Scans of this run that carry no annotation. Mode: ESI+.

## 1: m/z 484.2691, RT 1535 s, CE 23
103.968 58
153.076 59
167.061 59
192.034 53
228.965 100
387.666 49

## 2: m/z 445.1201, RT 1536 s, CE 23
74.046 55
78.109 61
84.063 63
92.069 60
198.965 58
228.964 100
258.729 66
313.364 67
359.031 63

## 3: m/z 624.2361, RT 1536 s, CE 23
79.089 57
87.958 73
98.043 60
115.151 69
228.971 100
406.416 69
429.873 60
432.934 64

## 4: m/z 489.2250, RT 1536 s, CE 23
52.949 5
66.075 5
115.007 5
117.962 5
124.044 4
228.960 5
267.186 5
268.867 5
288.963 5
304.970 5
321.167 5
434.040 5
489.225 100

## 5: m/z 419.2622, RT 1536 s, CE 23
58.057 24
66.927 23
88.978 23
114.951 22
174.207 21
216.112 21
228.959 100
228.975 77
238.872 23
315.789 20

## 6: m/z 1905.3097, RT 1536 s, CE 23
163.205 91
181.340 100
232.556 88
303.840 99
482.989 98
502.902 88
691.396 92
851.553 94
1095.186 96
1135.157 97
1448.738 100

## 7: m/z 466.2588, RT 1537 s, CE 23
70.911 78
111.898 69
193.971 65
228.964 100
342.784 72

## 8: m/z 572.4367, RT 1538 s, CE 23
62.946 50
150.156 41
217.875 56
228.963 100
249.926 40
422.421 54
456.460 43

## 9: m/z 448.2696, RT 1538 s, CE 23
56.005 57
63.068 61
103.143 53
111.875 51
162.964 70
183.958 48
202.089 100
270.264 52
334.756 55
402.488 52

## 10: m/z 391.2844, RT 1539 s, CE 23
71.085 50
89.013 44
202.089 100
262.734 50
331.964 47

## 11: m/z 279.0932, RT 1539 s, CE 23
88.978 7
131.043 5
150.833 5
228.965 10
279.093 100

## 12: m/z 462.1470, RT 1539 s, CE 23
50.952 69
68.892 59
214.249 63
228.970 100

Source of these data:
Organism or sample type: Homo sapiens
Mass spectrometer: Thermo Orbitrap Exploris 240
Study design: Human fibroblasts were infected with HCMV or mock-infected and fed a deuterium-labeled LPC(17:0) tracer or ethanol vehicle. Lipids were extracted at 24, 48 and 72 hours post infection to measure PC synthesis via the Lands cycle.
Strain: HFF-hTERT fibroblasts
Material: cultured fibroblast cells
Treatment: mock infection
Time: 24 hours post infection
Project: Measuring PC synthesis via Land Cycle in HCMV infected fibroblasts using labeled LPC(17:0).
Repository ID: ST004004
